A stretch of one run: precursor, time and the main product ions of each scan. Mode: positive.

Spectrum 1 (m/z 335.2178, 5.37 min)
93.0689(15)
195.0997(7)
199.1198(4)
205.1136(9)
206.1185(3)
209.1148(10)
221.1142(6)
271.2008(8)
272.1496(5)
298.1942(5)
305.1755(3)
315.1434(5)
317.2229(10)
318.2355(7)
319.2245(8)
333.2076(12)
335.2152(100)

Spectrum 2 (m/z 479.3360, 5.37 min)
113.0960(41)
127.1139(29)
135.1168(26)
173.1161(54)
177.0885(23)
177.1279(23)
177.1523(34)
183.1384(51)
193.1557(30)
198.1552(23)
213.1632(26)
259.1679(25)
259.1994(28)
267.1553(53)
269.1765(36)
279.1887(24)
280.2238(27)
283.1714(25)
293.2085(52)
302.2150(31)
324.1816(27)
333.1851(24)
341.2698(35)
360.1998(36)
361.2750(25)
367.2429(38)
379.2932(40)
437.2413(25)
459.3109(27)
461.2849(78)
461.3143(100)
462.3289(27)
463.2355(24)
463.3159(33)
477.2479(33)
477.3193(35)

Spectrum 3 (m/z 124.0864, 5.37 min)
95.0834(30)
122.0079(19)
124.0865(100)

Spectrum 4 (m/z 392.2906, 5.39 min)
89.0561(23)
110.0697(28)
111.0804(27)
113.1314(21)
117.0926(33)
125.0922(24)
139.0522(31)
147.1160(38)
151.1110(23)
155.1089(52)
156.0805(33)
159.1142(34)
163.1413(26)
167.0306(36)
179.1000(30)
189.1113(34)
191.1430(23)
197.0804(23)
201.1281(28)
205.1585(25)
211.1452(25)
224.1290(21)
227.1982(31)
232.1837(29)
249.1319(24)
251.1703(24)
261.1108(28)
278.1817(34)
291.2038(29)
291.2288(22)
309.2125(29)
355.2344(22)
358.2774(25)
373.2644(21)
374.2076(21)
392.2852(100)

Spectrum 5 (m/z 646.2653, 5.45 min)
149.0590(75)
150.0607(11)
315.1227(100)
316.1287(24)
331.1895(9)
332.1484(19)
332.2751(5)
333.1514(7)
333.2069(5)
334.2049(7)
337.1063(74)
401.2368(4)
644.3722(7)

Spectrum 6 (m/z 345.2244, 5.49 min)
97.0990(16)
99.0455(8)
99.0726(12)
115.0771(17)
125.0913(15)
126.0974(12)
163.0774(18)
164.0699(14)
179.1467(12)
183.1052(15)
203.1264(59)
207.1067(15)
223.0808(13)
235.2062(15)
240.2314(100)
241.2346(16)
245.1104(17)
246.1290(12)
285.1790(11)
291.2621(11)
297.2364(10)
302.1525(8)
309.2305(10)
327.2138(4)
328.2010(13)
329.2539(9)
343.2397(38)
343.2978(17)

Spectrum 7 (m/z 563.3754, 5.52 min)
107.0493(6)
131.0849(8)
133.0990(7)
135.1142(7)
143.1025(8)
146.1015(6)
149.0932(9)
156.0894(8)
163.1110(8)
165.0916(10)
167.1040(7)
177.1262(8)
183.1002(11)
184.0729(9)
187.1486(10)
189.1017(6)
209.1784(7)
210.1182(7)
223.0982(8)
243.1779(6)
290.1895(8)
292.1616(6)
303.2025(7)
319.2184(6)
328.2322(7)
361.1909(6)
403.2432(10)
404.2490(6)
421.2706(8)
429.2329(6)
493.3816(10)
505.3108(7)
543.3739(8)
560.4314(6)
561.3364(25)
563.3710(100)

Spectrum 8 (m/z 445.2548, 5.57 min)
99.0774(4)
111.0778(4)
123.0425(5)
132.0996(4)
133.0824(4)
151.0936(5)
153.1249(7)
170.0979(6)
177.0883(4)
179.1015(7)
184.0691(6)
191.1033(5)
193.1248(5)
195.1188(16)
209.1603(5)
231.0507(5)
249.0841(5)
266.1402(5)
277.1319(4)
281.0842(5)
293.1923(6)
305.2662(100)
306.2703(12)
348.2589(4)
349.2945(48)
351.1624(6)
366.3279(8)
373.1547(6)
397.2080(6)
408.2800(4)
415.2550(4)
427.3034(8)
443.2371(5)
443.2993(12)
445.2523(8)

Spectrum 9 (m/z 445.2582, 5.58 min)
89.0591(8)
107.0649(7)
123.0805(5)
133.0833(6)
151.0950(6)
170.0601(5)
177.1161(13)
195.1198(19)
231.1392(5)
258.1919(4)
273.1847(5)
281.2324(4)
305.2659(43)
306.2633(8)
307.2749(4)
349.2919(100)
350.2972(12)
366.3205(9)
367.3356(5)

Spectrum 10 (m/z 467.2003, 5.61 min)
91.0553(6)
133.0845(15)
165.0913(6)
174.1387(7)
180.1288(6)
190.1716(8)
209.1167(6)
211.1350(10)
215.1176(8)
225.1408(7)
232.2171(7)
235.1518(9)
247.1564(12)
249.1595(7)
267.1780(6)
273.1728(17)
273.2399(7)
278.1891(9)
279.1942(13)
291.1717(7)
299.2010(13)
317.1940(13)
327.2472(13)
335.2189(7)
339.2238(7)
356.6962(8)
385.2959(8)
387.2469(54)
388.2422(8)
389.2531(10)
412.2434(7)
429.3293(7)
448.3581(8)
464.2798(7)
465.3336(11)
467.1948(100)

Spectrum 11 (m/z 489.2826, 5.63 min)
133.0849(13)
153.0944(5)
165.0867(4)
177.1121(10)
178.1242(4)
179.1072(4)
195.1200(20)
237.1535(4)
239.1425(11)
255.1386(4)
313.0654(4)
317.1674(6)
349.2921(100)
350.2953(23)
393.3199(43)
394.3237(10)
410.3459(41)
411.3389(10)
471.3013(4)
487.1700(4)
487.3329(4)

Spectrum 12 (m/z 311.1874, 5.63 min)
79.0592(6)
85.0992(7)
93.0691(6)
99.1162(5)
107.0848(4)
109.0984(4)
123.0816(6)
127.1445(6)
157.1215(7)
159.1166(5)
175.1068(5)
193.1562(5)
194.1161(6)
241.1950(4)
247.2065(9)
257.1945(7)
268.2593(8)
269.2388(6)
275.1945(9)
277.2069(4)
293.2096(100)
294.2142(25)
295.2296(6)

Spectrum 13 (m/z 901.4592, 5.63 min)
371.2748(100)
372.2783(19)
452.2367(5)
473.2134(25)
474.2130(6)
821.5027(16)
822.5031(8)

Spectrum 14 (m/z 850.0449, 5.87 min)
147.1146(4)
149.1028(5)
151.0747(4)
181.0997(5)
185.0745(5)
236.9610(5)
246.9163(6)
255.0732(4)
319.9391(6)
385.2899(4)
451.9530(4)
466.3408(4)
563.9495(6)
564.9230(4)
583.9886(6)
655.9638(5)
675.9857(17)
695.9636(6)
767.5077(9)
808.0018(100)
809.0031(26)
850.0456(39)

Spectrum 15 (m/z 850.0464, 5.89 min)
173.9921(5)
227.9279(5)
319.9349(8)
544.9642(4)
563.9708(5)
675.9813(15)
808.0038(100)
808.9926(28)
850.0469(43)

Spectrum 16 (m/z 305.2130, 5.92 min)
83.0849(100)
85.0992(51)
113.0608(36)
125.1210(38)
141.0944(52)
155.0739(47)
163.1083(41)
165.0542(35)
179.0737(39)
207.1427(46)
241.1363(44)
258.2271(31)
269.1470(33)
288.1942(56)
303.2717(40)
305.2089(31)

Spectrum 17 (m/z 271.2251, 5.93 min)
123.1137(24)
163.1486(14)
181.1584(6)
189.1662(20)
229.1956(8)
235.1621(13)
235.2028(17)
253.1912(14)
271.2236(100)

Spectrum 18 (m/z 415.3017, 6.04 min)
98.0691(4)
99.0714(5)
114.0605(5)
116.0536(3)
119.0822(5)
133.0854(10)
159.0965(5)
181.0882(5)
187.0974(8)
205.1216(3)
209.0506(5)
213.1274(4)
229.1400(1)
241.1453(4)
243.1476(2)
260.1681(3)
265.0529(5)
283.1333(5)
290.2900(5)
310.3058(6)
311.3129(4)
314.1885(4)
355.2351(3)
378.2423(3)
397.3105(4)
398.3013(3)
413.3268(4)
415.3024(100)

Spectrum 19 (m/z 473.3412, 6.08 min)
95.0472(63)
95.0840(98)
97.0684(66)
99.0811(58)
111.0786(100)
121.0636(50)
135.0821(53)
143.1083(62)
165.0898(50)
167.1039(53)
173.1215(56)
175.1483(88)
177.1057(51)
183.1106(64)
197.1069(47)
205.1615(51)
215.1772(39)
217.1597(40)
244.1685(40)
246.2005(48)
259.1705(43)
263.1786(50)
281.1539(48)
291.2304(46)
308.2841(46)
313.2303(41)
325.2617(41)
329.2195(42)
393.2168(73)
435.3426(46)
439.3066(48)
455.3460(41)
458.3315(40)
459.2706(44)
471.2927(96)
471.3485(71)

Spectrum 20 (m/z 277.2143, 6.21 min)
99.0408(47)
105.0660(48)
107.0830(100)
121.1016(55)
161.1257(27)
165.0863(48)
203.0915(66)
209.1452(82)
217.1062(49)
217.1596(54)
231.2069(70)
233.1301(70)
241.1833(40)
275.1571(48)

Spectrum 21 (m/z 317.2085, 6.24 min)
101.0637(14)
133.0865(8)
139.1156(14)
149.0587(29)
150.0611(9)
151.0959(24)
281.2499(17)
315.0978(3)
317.2065(100)

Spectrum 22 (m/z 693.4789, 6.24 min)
89.0547(4)
133.0824(4)
134.0850(3)
149.0924(4)
153.0853(3)
175.1080(3)
177.1069(3)
198.1346(3)
211.1367(4)
235.1731(3)
236.1357(3)
251.1576(3)
253.1618(3)
262.1968(3)
265.1793(3)
283.1816(3)
290.2570(4)
292.1320(3)
311.2222(4)
335.2090(3)
349.2336(7)
352.2523(3)
365.1389(3)
371.1424(3)
383.1823(6)
398.1879(3)
412.2440(3)
421.2244(3)
436.3293(4)
464.2409(3)
505.2980(3)
506.3979(4)
627.4402(3)
640.4692(3)
691.4453(4)
693.4769(100)

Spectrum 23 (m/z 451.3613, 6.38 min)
89.0611(8)
99.1206(6)
112.0832(6)
112.1192(8)
115.0782(6)
117.0667(9)
133.0835(33)
149.0602(6)
161.1246(6)
165.0899(8)
169.1088(6)
173.0903(11)
173.1131(7)
175.1406(6)
177.1098(18)
178.1133(9)
180.1287(6)
181.1563(8)
225.1459(8)
227.2030(6)
239.1507(8)
243.1333(6)
257.2512(11)
265.1678(6)
267.1538(5)
283.1744(65)
295.1585(7)
317.2254(10)
320.2589(8)
323.1513(7)
353.2144(8)
363.2800(6)
395.2512(6)
413.2710(9)
444.3460(7)
451.3669(100)

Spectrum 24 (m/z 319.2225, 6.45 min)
137.0959(6)
149.0583(15)
151.0921(16)
179.1396(12)
193.0881(10)
258.2473(6)
277.2193(6)
279.0674(9)
301.2031(8)
317.2769(7)
319.2208(100)

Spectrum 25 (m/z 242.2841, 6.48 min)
85.0983(14)
105.0323(7)
183.1779(9)
195.0398(6)
195.1316(6)
200.1974(9)
203.0101(5)
205.1614(12)
242.2861(100)

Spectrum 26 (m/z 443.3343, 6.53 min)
85.0978(3)
89.0580(3)
107.0709(9)
117.0891(2)
118.0846(3)
128.1487(3)
144.0793(3)
161.0978(3)
163.1124(2)
164.0780(2)
173.1203(2)
176.1529(2)
178.1643(3)
188.0232(3)
188.0827(4)
203.1251(3)
209.1926(2)
211.2438(2)
215.1407(2)
217.1107(3)
227.1603(3)
228.2082(3)
263.1389(3)
269.2099(2)
271.2137(2)
287.2065(4)
311.1405(2)
333.1871(3)
347.3140(3)
351.2116(3)
376.2025(3)
383.2443(2)
386.2432(2)
440.3040(2)
441.3101(5)
443.3318(100)

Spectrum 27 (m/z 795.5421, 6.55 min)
87.0450(1)
133.0858(1)
147.1174(1)
150.0960(1)
153.0919(1)
163.0800(1)
184.0718(1)
203.0998(1)
247.2042(1)
249.1555(1)
279.1989(1)
309.1999(1)
320.3094(1)
427.2148(1)
760.5295(1)
775.5526(1)
789.4213(1)
791.5934(2)
792.5846(1)
793.5294(2)
795.5410(100)

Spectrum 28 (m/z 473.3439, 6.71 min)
85.1002(1)
89.0583(1)
133.0853(2)
195.1236(15)
196.1258(1)
391.3425(32)
392.3467(9)
393.3503(3)
471.2364(14)
473.3456(100)

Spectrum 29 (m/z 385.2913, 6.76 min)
95.0813(7)
114.1354(7)
173.1241(2)
209.1082(9)
215.1810(4)
248.1432(6)
253.0043(6)
298.2131(5)
303.2150(3)
305.2673(9)
323.2111(6)
324.3259(5)
325.1920(7)
325.3245(11)
326.0260(2)
329.1314(4)
367.2816(6)
383.2953(5)
385.2872(100)

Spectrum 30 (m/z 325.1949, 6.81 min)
95.0843(22)
147.1110(6)
165.1283(10)
177.1578(15)
198.1501(6)
279.2316(13)
281.2462(14)
286.3093(16)
289.1741(9)
299.2622(10)
305.2461(10)
306.2632(13)
307.1858(11)
307.2611(13)
309.2387(9)
323.2320(12)
323.2657(17)
325.1917(100)

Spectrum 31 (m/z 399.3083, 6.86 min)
107.0497(1)
107.0687(7)
112.1160(2)
160.9480(2)
178.1661(2)
185.1164(2)
187.0210(2)
195.1347(2)
243.2067(2)
255.2362(2)
279.1744(2)
283.2450(2)
293.1934(1)
296.2943(3)
297.2891(1)
299.1579(1)
299.2264(1)
311.2329(1)
321.2470(2)
335.2977(1)
342.2252(1)
344.2627(2)
379.2767(2)
382.3238(1)
393.2041(1)
397.1969(11)
397.2776(1)
397.3072(1)
397.3551(1)
399.3076(100)

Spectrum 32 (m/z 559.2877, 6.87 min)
121.0958(2)
128.1019(1)
133.0612(1)
133.0841(2)
155.1829(1)
176.1425(1)
177.1089(2)
181.0844(1)
195.1303(1)
197.2224(1)
219.1438(1)
221.1397(2)
222.1434(2)
237.0681(1)
239.0844(2)
244.1314(1)
254.2142(1)
266.1655(1)
283.1796(4)
284.2030(1)
285.2819(2)
315.2639(1)
391.2872(1)
396.2734(1)
439.3402(3)
440.3400(2)
479.3246(3)
479.3954(24)
480.3520(1)
480.3980(8)
480.6844(1)
515.2647(2)
543.3679(1)
557.3348(1)
557.4232(1)
559.2880(100)

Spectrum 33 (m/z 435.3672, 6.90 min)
89.0620(24)
127.1059(14)
133.0878(83)
133.1096(11)
141.1615(23)
155.0785(19)
161.1378(12)
163.1117(18)
169.1544(26)
173.9940(17)
177.1176(23)
178.1266(12)
185.1368(16)
197.2268(31)
225.1484(37)
239.1532(100)
240.1558(43)
247.0121(15)
255.2267(35)
261.1044(17)
285.2737(21)
296.1890(12)
312.3021(15)
329.3016(11)
330.3055(21)
339.1955(14)
371.2348(13)
397.2785(14)
415.3141(14)
417.3118(14)
419.2572(12)
419.3127(14)
421.3518(21)
433.2642(18)
433.3834(21)
435.3737(91)

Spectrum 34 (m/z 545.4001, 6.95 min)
95.0771(3)
109.0687(2)
113.0585(2)
119.0845(2)
157.0885(2)
165.1260(2)
171.1235(3)
183.1095(2)
187.1489(2)
199.1447(5)
211.1933(2)
215.1470(2)
217.1572(2)
219.1844(2)
221.1425(2)
231.1755(2)
255.2116(2)
263.0459(5)
264.0476(4)
297.1819(3)
319.1111(9)
345.2096(3)
373.2451(3)
375.1709(21)
376.1720(2)
393.1818(3)
410.2921(2)
431.2367(11)
432.2358(3)
465.3366(5)
468.3625(3)
483.3466(5)
487.3021(28)
488.3046(9)
543.3514(5)
545.4019(100)

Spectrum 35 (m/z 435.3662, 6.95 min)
97.0986(19)
127.0758(19)
127.1114(23)
133.0834(76)
149.0969(14)
155.1810(16)
173.1256(14)
177.1110(21)
180.0007(21)
221.1487(24)
239.1484(99)
241.2534(13)
251.1799(16)
255.2356(8)
264.2154(13)
270.2163(8)
285.1829(16)
288.2251(20)
306.2125(12)
329.2856(17)
348.3296(15)
355.2444(12)
390.1632(20)
391.3467(10)
399.2900(8)
399.3252(6)
417.3162(8)
418.2696(13)
424.9486(10)
433.2856(10)
435.3627(100)

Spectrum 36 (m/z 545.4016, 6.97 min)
95.0841(3)
109.1015(6)
151.1137(7)
171.1207(4)
173.1285(3)
175.1476(8)
191.1772(4)
199.1483(7)
229.1212(4)
263.0480(20)
267.1544(3)
275.1874(4)
315.2267(3)
319.1075(21)
343.2361(4)
345.1887(3)
345.2406(3)
347.2405(3)
375.1727(44)
376.1724(13)
377.1669(3)
393.1803(4)
405.2681(3)
405.3492(5)
412.3002(3)
431.2371(16)
432.2423(7)
433.2358(3)
465.3362(6)
482.3349(3)
483.3484(8)
487.2946(58)
488.2980(18)
525.3699(3)
543.3635(5)
545.4025(100)

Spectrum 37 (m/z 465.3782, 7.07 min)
89.0608(18)
125.0934(17)
128.1493(18)
133.0843(27)
156.0941(23)
173.1174(16)
175.1121(17)
177.1201(47)
207.0329(22)
213.1577(19)
221.1405(30)
223.0716(23)
224.0629(44)
225.0390(22)
233.1502(20)
254.1453(18)
255.2313(16)
258.1514(22)
263.0883(16)
267.9939(16)
271.2528(17)
274.1898(18)
283.1835(53)
284.1798(20)
297.0750(23)
299.0567(31)
300.0577(27)
303.2659(24)
305.1687(17)
373.0982(24)
383.3137(100)
384.3188(38)
445.1157(20)
463.2701(72)
463.3474(17)
465.3837(57)

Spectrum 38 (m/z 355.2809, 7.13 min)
91.0598(6)
99.0630(9)
100.0779(9)
131.0884(5)
135.0801(4)
165.0934(4)
169.0893(6)
203.1143(6)
237.2086(6)
240.2474(5)
243.1821(6)
245.2427(5)
261.2189(3)
293.2766(5)
294.2734(5)
297.2953(7)
305.2413(3)
309.2419(5)
312.1419(5)
317.3255(5)
321.3231(5)
331.3080(3)
332.2973(8)
338.3335(2)
339.3487(4)
351.3079(1)
353.2244(6)
353.2858(11)
355.2801(100)

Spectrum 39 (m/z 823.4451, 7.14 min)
127.0763(4)
128.1173(5)
143.0678(3)
166.0937(3)
174.1348(3)
188.0049(3)
240.2276(3)
270.2329(4)
281.1787(3)
289.2160(4)
290.1940(3)
307.1838(3)
369.2831(4)
412.3658(4)
429.2659(3)
435.2037(3)
446.2967(3)
453.3370(4)
454.3136(3)
485.2632(5)
497.1951(3)
498.2697(3)
499.1955(4)
529.2762(4)
611.2944(3)
703.4899(8)
722.5068(5)
723.5118(3)
724.4819(3)
743.5477(4)
789.5023(3)
806.5494(3)
819.4826(6)
821.5096(8)
821.5541(3)
823.4434(100)

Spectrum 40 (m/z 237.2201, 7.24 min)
97.0611(5)
97.0969(1)
107.0846(2)
111.1147(2)
122.1023(3)
123.1127(4)
125.1052(4)
135.1124(2)
137.1319(2)
149.1312(4)
152.1468(2)
163.1503(7)
167.1419(4)
174.0817(3)
174.8591(3)
193.1118(2)
219.2072(25)
220.2193(3)
237.2185(100)

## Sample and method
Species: Homo sapiens
Instrument: maXis
Preparation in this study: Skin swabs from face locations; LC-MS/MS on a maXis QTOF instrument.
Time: day 1, 0 hours after first use
Treatment: Colgate facial cleanser
Material: facial skin swab
Data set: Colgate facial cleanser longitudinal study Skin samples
